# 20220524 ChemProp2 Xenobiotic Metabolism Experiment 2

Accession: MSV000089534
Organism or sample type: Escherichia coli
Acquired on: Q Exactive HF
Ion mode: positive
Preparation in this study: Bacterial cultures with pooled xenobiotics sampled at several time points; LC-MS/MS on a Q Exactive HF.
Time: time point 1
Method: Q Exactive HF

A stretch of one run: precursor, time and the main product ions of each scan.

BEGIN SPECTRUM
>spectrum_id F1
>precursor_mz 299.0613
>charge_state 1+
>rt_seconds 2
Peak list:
73.047/12
91.058/15
227.039/10
268.996/39
283.050/7
285.028/100
299.060/38
END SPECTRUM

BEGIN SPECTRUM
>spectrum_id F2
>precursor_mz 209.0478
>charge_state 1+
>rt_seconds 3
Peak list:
66.914/19
95.896/18
114.915/18
123.884/21
125.082/100
207.032/22
209.047/85
END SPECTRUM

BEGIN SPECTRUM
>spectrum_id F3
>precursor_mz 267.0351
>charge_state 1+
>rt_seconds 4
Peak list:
58.999/6
73.047/51
91.058/100
97.043/6
225.042/9
227.022/9
229.001/21
252.983/12
265.020/7
END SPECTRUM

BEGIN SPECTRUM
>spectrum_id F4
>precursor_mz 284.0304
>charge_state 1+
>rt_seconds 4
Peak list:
66.058/14
73.047/33
91.058/59
93.055/28
267.997/34
269.976/100
269.999/97
END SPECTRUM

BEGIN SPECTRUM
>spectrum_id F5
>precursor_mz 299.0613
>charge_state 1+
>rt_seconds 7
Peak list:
62.073/6
73.047/13
91.058/31
93.055/12
171.927/7
268.997/45
283.052/15
285.027/100
299.061/44
END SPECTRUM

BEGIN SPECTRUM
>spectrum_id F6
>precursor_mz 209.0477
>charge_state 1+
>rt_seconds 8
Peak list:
51.053/19
91.058/21
125.082/92
146.167/20
209.047/100
END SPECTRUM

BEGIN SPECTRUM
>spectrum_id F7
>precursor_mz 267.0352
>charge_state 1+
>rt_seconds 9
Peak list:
57.955/7
64.968/6
73.048/64
73.912/7
91.058/100
222.969/26
227.021/13
229.002/32
252.984/27
265.020/15
267.033/13
END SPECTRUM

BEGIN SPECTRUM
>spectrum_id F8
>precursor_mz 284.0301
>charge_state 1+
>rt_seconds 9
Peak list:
73.047/18
84.038/9
91.057/36
93.055/15
144.058/11
162.809/11
252.787/11
269.978/100
270.001/34
END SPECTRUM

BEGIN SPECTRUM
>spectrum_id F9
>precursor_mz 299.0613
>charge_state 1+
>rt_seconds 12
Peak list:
73.047/26
78.016/7
85.119/7
91.058/23
93.054/8
224.773/19
227.041/14
268.998/35
283.049/14
285.028/100
299.061/50
END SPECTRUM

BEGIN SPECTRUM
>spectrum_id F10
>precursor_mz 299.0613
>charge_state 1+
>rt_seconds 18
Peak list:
60.925/6
73.047/11
91.058/23
224.764/13
224.788/11
227.038/8
268.996/33
283.051/8
285.027/100
299.063/41
END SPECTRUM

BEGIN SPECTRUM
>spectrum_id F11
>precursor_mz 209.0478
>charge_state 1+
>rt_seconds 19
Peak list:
125.083/100
163.965/20
207.032/30
209.047/90
END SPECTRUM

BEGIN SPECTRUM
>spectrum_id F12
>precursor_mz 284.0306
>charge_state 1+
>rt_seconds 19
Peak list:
73.047/28
91.058/41
92.057/27
93.054/22
100.027/16
224.797/29
246.010/14
269.977/100
270.000/88
END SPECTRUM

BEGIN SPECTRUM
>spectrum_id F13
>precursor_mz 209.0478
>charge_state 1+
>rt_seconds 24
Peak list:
52.996/18
85.871/19
91.057/21
125.082/100
209.047/76
END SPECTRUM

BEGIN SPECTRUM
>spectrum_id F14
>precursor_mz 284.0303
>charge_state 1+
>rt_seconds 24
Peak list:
91.057/41
160.017/11
200.113/13
224.784/38
268.023/14
269.977/100
270.000/65
END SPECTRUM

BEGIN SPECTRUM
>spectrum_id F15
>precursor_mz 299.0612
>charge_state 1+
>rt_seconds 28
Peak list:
73.047/9
91.057/29
268.997/33
283.049/14
285.027/100
299.061/34
END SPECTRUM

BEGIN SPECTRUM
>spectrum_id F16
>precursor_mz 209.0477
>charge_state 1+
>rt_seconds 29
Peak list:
51.910/19
56.989/21
57.019/20
125.082/100
167.092/24
209.047/92
END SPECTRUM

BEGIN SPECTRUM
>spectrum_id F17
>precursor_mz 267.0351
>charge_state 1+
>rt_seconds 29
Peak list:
62.995/5
73.047/46
91.058/100
154.807/6
154.823/6
222.980/18
227.021/9
229.002/24
252.983/19
265.019/9
267.032/9
END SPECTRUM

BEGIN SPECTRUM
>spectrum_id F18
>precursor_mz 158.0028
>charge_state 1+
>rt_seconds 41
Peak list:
63.003/1
72.081/5
78.998/9
95.049/2
97.008/37
102.091/2
106.992/21
112.076/2
113.060/6
116.071/2
120.024/1
125.003/100
130.065/1
148.018/3
END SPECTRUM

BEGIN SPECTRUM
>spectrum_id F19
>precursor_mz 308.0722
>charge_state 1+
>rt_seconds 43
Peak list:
80.948/22
155.069/5
190.126/6
224.791/16
229.850/6
261.030/6
290.062/6
308.072/100
END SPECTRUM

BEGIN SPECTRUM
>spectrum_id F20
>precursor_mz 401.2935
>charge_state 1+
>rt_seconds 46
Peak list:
50.248/4
54.387/4
60.303/4
66.864/4
74.097/100
87.646/5
92.534/4
183.161/15
185.277/4
223.670/14
END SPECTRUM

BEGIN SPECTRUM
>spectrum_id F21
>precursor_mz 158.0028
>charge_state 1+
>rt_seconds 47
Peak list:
60.987/1
72.081/4
78.998/10
95.049/1
97.008/36
106.992/22
112.076/2
113.060/4
120.024/1
125.003/100
128.070/1
130.008/1
130.065/2
148.018/3
END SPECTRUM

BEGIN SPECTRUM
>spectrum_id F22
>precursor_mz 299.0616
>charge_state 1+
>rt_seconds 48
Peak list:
71.884/3
91.057/6
214.125/3
222.898/11
263.830/3
266.997/5
283.030/25
285.027/6
299.061/100
END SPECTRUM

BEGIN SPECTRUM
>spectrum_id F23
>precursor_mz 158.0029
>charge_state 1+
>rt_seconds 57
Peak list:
72.081/5
78.998/10
95.049/2
97.008/34
106.992/22
112.076/2
113.060/5
125.003/100
130.008/1
130.065/7
148.019/3
END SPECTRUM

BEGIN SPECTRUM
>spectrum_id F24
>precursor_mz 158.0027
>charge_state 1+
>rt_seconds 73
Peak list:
53.039/1
57.034/1
60.045/1
72.081/5
78.998/8
95.050/3
97.008/35
106.992/23
112.076/1
113.060/7
125.003/100
130.065/2
148.018/3
END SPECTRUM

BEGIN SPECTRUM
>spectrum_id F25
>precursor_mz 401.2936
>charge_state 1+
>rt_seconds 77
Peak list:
68.977/5
74.097/100
76.003/4
82.027/5
183.161/12
224.792/13
272.074/4
293.363/5
302.926/5
342.230/5
END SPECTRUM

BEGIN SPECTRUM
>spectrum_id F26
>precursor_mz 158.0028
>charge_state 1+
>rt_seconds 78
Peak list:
53.039/1
72.081/5
78.997/8
95.049/2
97.008/37
102.092/1
106.992/22
112.076/2
113.060/5
116.070/1
120.024/1
125.003/100
130.065/3
148.018/3
END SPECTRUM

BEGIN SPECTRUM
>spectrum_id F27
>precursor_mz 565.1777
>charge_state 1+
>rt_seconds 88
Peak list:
193.818/6
204.998/8
224.797/11
224.821/11
235.019/6
323.070/8
341.061/25
359.071/100
369.057/17
519.170/12
537.180/30
END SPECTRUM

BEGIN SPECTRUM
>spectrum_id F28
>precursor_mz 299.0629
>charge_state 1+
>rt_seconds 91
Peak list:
56.965/5
81.912/4
84.960/23
224.796/8
224.820/8
271.098/4
281.052/6
281.943/5
283.029/23
285.027/9
289.105/9
299.060/100
END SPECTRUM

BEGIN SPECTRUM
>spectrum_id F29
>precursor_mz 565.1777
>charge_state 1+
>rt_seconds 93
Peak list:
50.005/4
70.066/5
224.804/13
224.828/4
272.003/6
323.072/9
341.061/38
359.071/100
369.057/21
387.063/6
431.139/7
500.383/5
519.174/10
537.184/21
END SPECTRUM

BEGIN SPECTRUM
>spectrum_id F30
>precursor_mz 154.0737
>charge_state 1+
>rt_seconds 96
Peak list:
70.066/100
75.964/3
99.101/4
108.080/4
112.027/9
126.055/4
126.079/7
130.982/6
136.075/4
137.071/5
145.083/3
154.074/100
END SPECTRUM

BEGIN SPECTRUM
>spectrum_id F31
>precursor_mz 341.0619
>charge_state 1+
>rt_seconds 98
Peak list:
80.948/67
91.058/29
204.997/46
224.803/20
224.825/18
235.020/25
256.045/13
272.005/21
286.338/13
323.053/16
341.062/100
END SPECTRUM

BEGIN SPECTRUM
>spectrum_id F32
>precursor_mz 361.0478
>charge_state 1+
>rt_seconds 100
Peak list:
156.025/4
173.020/5
180.783/4
209.000/16
227.009/5
303.326/6
333.053/100
END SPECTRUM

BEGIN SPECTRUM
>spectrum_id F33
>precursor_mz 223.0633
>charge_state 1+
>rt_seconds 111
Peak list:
55.976/44
91.058/77
129.831/45
203.843/48
223.063/100
END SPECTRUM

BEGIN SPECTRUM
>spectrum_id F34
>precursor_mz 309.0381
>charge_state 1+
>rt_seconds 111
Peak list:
53.009/4
80.948/10
83.973/5
108.149/4
119.095/4
163.086/9
168.014/13
220.107/9
220.133/26
235.020/11
261.034/13
263.045/5
279.045/39
309.038/100
END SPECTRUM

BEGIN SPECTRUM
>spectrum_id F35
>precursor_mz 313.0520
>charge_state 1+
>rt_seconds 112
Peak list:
84.960/11
90.961/5
210.841/5
224.809/11
237.054/19
239.288/5
255.065/59
258.827/5
273.075/14
285.058/62
303.069/100
END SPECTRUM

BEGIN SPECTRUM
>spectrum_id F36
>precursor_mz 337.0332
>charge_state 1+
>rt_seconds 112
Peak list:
109.057/5
167.857/7
168.012/11
223.019/6
226.782/6
235.020/10
261.034/13
279.046/31
289.030/7
291.025/8
293.061/7
309.037/100
337.032/19
END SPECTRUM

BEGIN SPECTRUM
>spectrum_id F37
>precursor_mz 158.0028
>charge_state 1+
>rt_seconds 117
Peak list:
72.081/5
78.998/9
95.049/1
97.008/36
106.992/23
112.076/2
113.060/4
120.024/1
125.003/100
130.065/2
148.018/3
152.997/1
END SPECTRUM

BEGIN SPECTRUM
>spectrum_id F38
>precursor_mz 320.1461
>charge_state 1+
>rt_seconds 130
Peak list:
74.097/4
193.133/27
218.124/49
241.139/4
251.125/9
254.122/4
269.134/24
279.119/8
287.145/51
292.199/4
297.129/100
303.337/8
315.139/64
320.148/4
END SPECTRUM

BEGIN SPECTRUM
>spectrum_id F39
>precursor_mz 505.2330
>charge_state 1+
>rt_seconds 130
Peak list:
55.054/2
84.960/67
102.971/9
178.943/2
200.179/2
224.813/6
267.102/6
285.112/35
295.097/8
303.122/27
313.107/100
313.148/3
331.117/46
336.123/3
END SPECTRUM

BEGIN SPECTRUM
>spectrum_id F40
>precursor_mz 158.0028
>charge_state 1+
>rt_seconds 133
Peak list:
57.034/1
72.081/4
78.998/9
95.050/1
97.008/35
106.992/24
112.076/1
113.060/4
120.024/1
125.003/100
128.071/1
130.065/3
148.018/3
END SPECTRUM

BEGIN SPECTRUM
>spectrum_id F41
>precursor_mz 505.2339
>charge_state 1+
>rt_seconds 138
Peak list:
68.010/6
84.960/80
102.970/11
220.011/46
222.824/6
267.101/9
285.110/29
295.097/9
303.123/27
313.107/100
331.118/42
END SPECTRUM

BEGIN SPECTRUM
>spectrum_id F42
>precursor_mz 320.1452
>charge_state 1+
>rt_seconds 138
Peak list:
59.943/4
64.023/4
70.066/4
156.066/5
193.133/27
220.202/23
251.124/10
269.134/23
279.120/8
287.146/34
297.129/100
303.340/5
315.140/60
320.145/9
END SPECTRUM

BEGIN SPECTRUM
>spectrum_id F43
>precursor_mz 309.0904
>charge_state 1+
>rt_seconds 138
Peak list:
137.070/9
165.139/10
193.133/16
221.040/9
224.800/17
235.019/7
239.050/11
249.036/8
249.264/8
253.029/8
289.066/14
291.081/14
307.077/11
309.092/100
END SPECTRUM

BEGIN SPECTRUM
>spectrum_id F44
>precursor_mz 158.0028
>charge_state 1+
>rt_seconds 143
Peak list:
60.988/1
72.081/4
74.061/1
78.998/9
95.050/1
97.008/38
106.992/22
112.076/1
113.060/4
125.003/100
128.070/1
130.065/2
148.019/4
152.997/1
END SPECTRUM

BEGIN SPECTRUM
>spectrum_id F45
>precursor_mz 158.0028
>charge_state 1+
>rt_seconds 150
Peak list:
72.081/4
78.997/9
95.050/1
97.008/36
102.091/1
106.992/25
113.060/4
120.023/1
125.003/100
130.008/1
130.065/25
143.013/1
148.019/4
END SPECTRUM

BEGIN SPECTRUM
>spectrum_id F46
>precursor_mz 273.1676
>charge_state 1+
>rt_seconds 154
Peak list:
121.064/4
217.794/28
217.820/11
273.167/100
END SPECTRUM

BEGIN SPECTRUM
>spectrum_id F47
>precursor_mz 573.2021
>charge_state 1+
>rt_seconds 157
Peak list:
84.960/3
218.030/9
218.057/14
283.074/10
301.045/3
301.085/100
301.126/3
303.316/2
319.096/60
324.101/2
329.080/30
347.092/10
354.978/2
527.202/3
END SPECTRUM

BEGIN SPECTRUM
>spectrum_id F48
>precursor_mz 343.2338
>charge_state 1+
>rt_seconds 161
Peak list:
57.071/10
74.097/100
222.111/3
303.337/5
END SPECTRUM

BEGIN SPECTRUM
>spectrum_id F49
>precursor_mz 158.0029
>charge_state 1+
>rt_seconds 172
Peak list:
72.081/4
78.998/9
97.008/35
106.992/23
113.060/4
120.023/1
125.003/100
130.008/1
130.065/1
143.012/1
148.019/4
END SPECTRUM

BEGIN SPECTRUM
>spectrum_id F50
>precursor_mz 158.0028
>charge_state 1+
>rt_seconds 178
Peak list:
72.081/4
78.998/10
95.050/1
97.008/37
106.992/25
113.060/5
120.024/1
125.003/100
130.008/1
148.018/5
END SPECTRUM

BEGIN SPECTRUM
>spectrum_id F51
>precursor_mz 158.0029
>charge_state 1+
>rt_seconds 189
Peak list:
72.081/4
78.998/9
97.008/36
106.992/25
112.076/1
113.060/5
120.024/1
125.003/100
130.008/2
148.018/3
END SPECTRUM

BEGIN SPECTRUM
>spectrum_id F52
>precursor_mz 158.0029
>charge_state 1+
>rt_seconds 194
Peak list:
72.081/4
78.998/9
97.008/36
106.992/25
113.060/4
116.071/1
120.024/1
125.003/100
148.018/4
END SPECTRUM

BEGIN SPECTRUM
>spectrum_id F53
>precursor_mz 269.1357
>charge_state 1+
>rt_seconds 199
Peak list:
78.875/6
148.860/6
150.965/5
197.115/16
224.795/7
224.817/13
269.135/100
END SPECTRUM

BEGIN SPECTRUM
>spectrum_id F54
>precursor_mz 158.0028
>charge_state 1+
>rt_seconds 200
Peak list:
72.081/4
78.998/9
97.008/36
106.992/20
112.076/1
113.060/4
120.023/1
125.003/100
148.018/4
152.997/1
END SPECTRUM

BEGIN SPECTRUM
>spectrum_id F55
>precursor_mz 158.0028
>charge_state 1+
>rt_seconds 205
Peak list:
72.081/5
78.997/9
97.008/37
106.992/23
113.060/4
120.024/1
125.003/100
148.018/4
END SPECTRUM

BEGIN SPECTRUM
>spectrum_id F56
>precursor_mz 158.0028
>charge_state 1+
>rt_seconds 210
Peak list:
63.003/1
72.081/5
78.998/9
95.049/1
97.008/36
106.992/22
113.060/4
125.003/100
148.019/4
END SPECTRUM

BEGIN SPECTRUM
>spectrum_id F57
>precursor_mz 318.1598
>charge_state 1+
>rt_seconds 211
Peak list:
108.027/4
121.065/8
198.100/6
210.102/7
211.110/9
300.113/39
318.160/100
END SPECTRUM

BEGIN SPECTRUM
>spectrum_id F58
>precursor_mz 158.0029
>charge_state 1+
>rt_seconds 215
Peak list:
63.003/1
72.081/5
78.998/9
97.008/35
102.091/1
106.992/20
113.060/3
125.002/100
130.007/1
148.018/4
END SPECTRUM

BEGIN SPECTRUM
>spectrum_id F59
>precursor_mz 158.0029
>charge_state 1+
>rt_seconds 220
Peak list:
69.034/1
72.081/5
78.998/9
97.008/35
106.992/23
112.076/1
113.060/4
120.023/1
125.003/100
148.018/4
END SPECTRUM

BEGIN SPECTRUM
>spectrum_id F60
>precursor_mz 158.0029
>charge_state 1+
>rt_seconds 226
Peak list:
72.081/5
78.997/9
97.008/38
106.992/24
113.060/5
120.024/1
125.003/100
148.018/4
END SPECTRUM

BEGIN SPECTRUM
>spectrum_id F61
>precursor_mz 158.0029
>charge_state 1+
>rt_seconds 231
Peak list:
72.081/6
78.998/9
95.050/1
97.008/34
106.992/22
113.060/5
120.024/2
125.003/100
130.008/1
148.019/4
END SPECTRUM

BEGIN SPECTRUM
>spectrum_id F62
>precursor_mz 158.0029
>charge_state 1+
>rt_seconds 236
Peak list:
72.081/5
78.997/9
95.049/1
97.008/34
106.992/23
113.060/4
116.071/1
120.024/1
125.003/100
130.008/1
148.018/4
END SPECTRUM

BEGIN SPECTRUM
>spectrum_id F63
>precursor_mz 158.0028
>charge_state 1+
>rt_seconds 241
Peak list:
57.071/1
72.081/4
78.997/9
97.008/33
106.992/23
113.060/4
120.023/2
125.003/100
130.008/1
148.018/4
END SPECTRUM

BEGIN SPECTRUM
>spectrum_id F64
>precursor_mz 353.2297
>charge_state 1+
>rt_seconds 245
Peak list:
51.206/5
53.886/4
95.658/4
195.070/5
220.422/15
220.449/15
251.494/4
259.132/4
353.229/100
END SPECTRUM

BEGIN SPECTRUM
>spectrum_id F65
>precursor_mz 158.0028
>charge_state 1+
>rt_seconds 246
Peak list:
72.081/5
78.998/9
95.049/1
97.008/35
102.091/1
106.992/20
113.060/4
120.024/1
125.003/100
130.008/1
148.018/4
END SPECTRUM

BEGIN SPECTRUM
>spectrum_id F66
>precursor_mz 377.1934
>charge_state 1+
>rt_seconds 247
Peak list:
55.006/5
67.004/6
95.949/5
219.998/12
220.024/23
292.034/5
331.155/5
347.072/6
365.975/6
377.192/100
END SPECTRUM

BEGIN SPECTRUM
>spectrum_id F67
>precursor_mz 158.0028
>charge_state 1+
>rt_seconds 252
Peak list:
69.034/1
72.081/5
78.998/7
97.008/34
102.092/1
106.992/21
113.060/5
120.024/1
125.003/100
130.007/1
148.018/4
END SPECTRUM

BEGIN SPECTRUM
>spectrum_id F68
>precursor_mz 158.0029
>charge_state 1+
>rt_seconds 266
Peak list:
57.071/2
72.081/4
78.998/7
97.008/37
102.092/5
106.992/21
113.060/4
120.023/2
125.003/100
130.008/2
148.019/4
END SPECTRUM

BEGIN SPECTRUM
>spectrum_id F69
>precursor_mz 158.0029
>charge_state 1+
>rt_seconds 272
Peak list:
57.070/2
72.081/5
78.997/8
95.049/2
97.008/35
102.092/3
106.992/23
112.075/1
113.060/5
120.024/2
125.003/100
130.008/2
148.019/5
END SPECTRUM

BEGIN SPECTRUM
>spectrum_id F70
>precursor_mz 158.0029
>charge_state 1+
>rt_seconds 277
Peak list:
57.071/1
72.081/6
78.998/9
95.050/1
97.008/34
102.092/3
106.992/21
113.060/5
120.024/2
125.003/100
130.008/2
148.019/5
END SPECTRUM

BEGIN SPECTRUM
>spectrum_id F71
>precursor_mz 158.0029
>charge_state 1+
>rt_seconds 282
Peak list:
57.071/1
69.034/1
72.081/5
78.998/10
97.008/38
102.092/3
106.992/23
113.060/5
120.023/1
125.003/100
148.019/5
END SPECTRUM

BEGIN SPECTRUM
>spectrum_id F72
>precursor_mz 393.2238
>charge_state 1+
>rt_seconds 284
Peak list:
127.826/4
136.075/11
223.965/11
250.282/3
393.224/100
END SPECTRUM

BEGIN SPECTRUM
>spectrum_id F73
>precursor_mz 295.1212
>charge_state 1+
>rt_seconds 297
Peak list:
69.070/1
70.041/100
71.038/7
71.044/15
127.012/15
128.016/13
295.121/10
END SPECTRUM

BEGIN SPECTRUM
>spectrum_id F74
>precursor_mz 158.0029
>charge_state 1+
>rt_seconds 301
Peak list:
63.003/1
72.081/7
78.998/8
97.008/37
102.092/2
106.992/22
112.076/1
113.060/5
116.070/1
120.024/2
125.003/100
148.018/5
158.003/1
END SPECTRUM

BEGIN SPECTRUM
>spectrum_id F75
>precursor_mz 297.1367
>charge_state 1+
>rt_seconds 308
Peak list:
70.041/100
71.038/7
71.044/16
127.012/10
128.016/7
297.137/7
END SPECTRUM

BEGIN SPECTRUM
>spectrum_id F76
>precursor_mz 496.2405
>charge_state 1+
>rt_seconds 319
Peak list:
57.034/9
117.055/14
124.938/100
142.948/20
167.980/95
185.990/39
340.152/7
346.006/7
435.188/34
453.203/12
496.240/97
END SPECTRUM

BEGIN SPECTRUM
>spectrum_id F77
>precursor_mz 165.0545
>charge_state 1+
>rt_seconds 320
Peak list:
53.039/1
79.055/3
83.061/1
95.049/1
105.034/1
107.013/1
107.049/2
107.061/1
109.065/2
122.036/6
135.044/2
148.087/1
150.031/14
165.054/100
END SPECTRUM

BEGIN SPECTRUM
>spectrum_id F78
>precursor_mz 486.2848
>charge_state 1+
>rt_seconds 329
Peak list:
57.071/10
74.097/100
190.804/5
206.109/6
223.079/13
223.104/12
228.241/6
402.491/6
END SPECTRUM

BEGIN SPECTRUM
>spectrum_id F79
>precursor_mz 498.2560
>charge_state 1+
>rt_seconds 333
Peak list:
61.032/4
62.982/8
124.938/23
167.980/44
185.990/5
194.205/4
227.070/5
243.089/5
305.730/4
410.352/4
437.204/100
498.259/24
END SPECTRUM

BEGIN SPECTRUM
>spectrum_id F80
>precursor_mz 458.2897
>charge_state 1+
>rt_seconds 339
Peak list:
57.070/11
74.097/100
133.065/12
218.936/3
END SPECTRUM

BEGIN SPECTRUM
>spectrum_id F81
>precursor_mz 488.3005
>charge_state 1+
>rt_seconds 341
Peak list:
57.071/14
74.097/100
80.948/5
89.060/5
89.997/4
133.065/14
159.117/4
217.975/52
231.101/12
303.344/4
END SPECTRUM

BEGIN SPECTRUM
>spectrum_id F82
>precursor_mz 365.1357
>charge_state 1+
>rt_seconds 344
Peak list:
74.097/25
75.100/5
218.833/43
303.322/8
365.135/100
END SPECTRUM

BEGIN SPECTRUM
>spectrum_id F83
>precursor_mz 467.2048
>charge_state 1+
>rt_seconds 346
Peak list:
62.982/30
64.005/5
74.097/8
81.063/5
127.141/5
198.965/83
216.808/5
222.789/22
242.955/36
311.089/53
355.080/73
400.705/6
467.205/100
END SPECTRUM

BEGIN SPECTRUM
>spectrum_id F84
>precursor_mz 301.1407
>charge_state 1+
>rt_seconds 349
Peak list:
73.081/3
84.081/13
124.940/3
128.005/3
181.096/3
218.874/32
301.141/100
END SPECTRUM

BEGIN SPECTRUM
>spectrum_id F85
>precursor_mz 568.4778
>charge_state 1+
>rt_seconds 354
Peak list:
57.071/6
74.097/100
99.046/4
101.092/4
219.948/20
303.327/6
357.027/4
END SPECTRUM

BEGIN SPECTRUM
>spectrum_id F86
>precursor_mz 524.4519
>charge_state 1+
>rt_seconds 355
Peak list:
57.070/5
74.097/100
145.843/4
303.341/4
END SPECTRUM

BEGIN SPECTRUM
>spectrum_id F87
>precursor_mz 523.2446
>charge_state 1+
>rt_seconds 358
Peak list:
83.879/5
92.003/5
163.110/5
303.315/10
523.249/100
END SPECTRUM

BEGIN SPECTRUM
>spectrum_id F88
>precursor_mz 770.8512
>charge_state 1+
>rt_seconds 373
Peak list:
90.977/51
93.948/6
98.014/5
104.108/9
158.964/62
218.888/54
226.951/100
303.329/9
362.925/9
487.740/5
END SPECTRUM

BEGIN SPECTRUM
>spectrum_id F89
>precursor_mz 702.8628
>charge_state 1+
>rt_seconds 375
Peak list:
85.870/7
90.977/77
158.964/68
184.065/5
195.945/6
224.866/17
226.951/100
277.194/6
583.188/6
583.319/5
663.980/6
END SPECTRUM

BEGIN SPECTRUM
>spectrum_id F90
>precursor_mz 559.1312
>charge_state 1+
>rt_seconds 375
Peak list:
74.097/12
82.945/22
90.977/27
158.964/15
218.919/15
226.951/12
303.345/5
559.131/100
END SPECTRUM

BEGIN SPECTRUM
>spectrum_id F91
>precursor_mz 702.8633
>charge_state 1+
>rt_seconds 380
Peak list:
90.977/64
99.063/5
112.859/5
158.965/55
179.116/5
226.951/100
272.131/5
272.866/5
608.712/6
618.224/6
END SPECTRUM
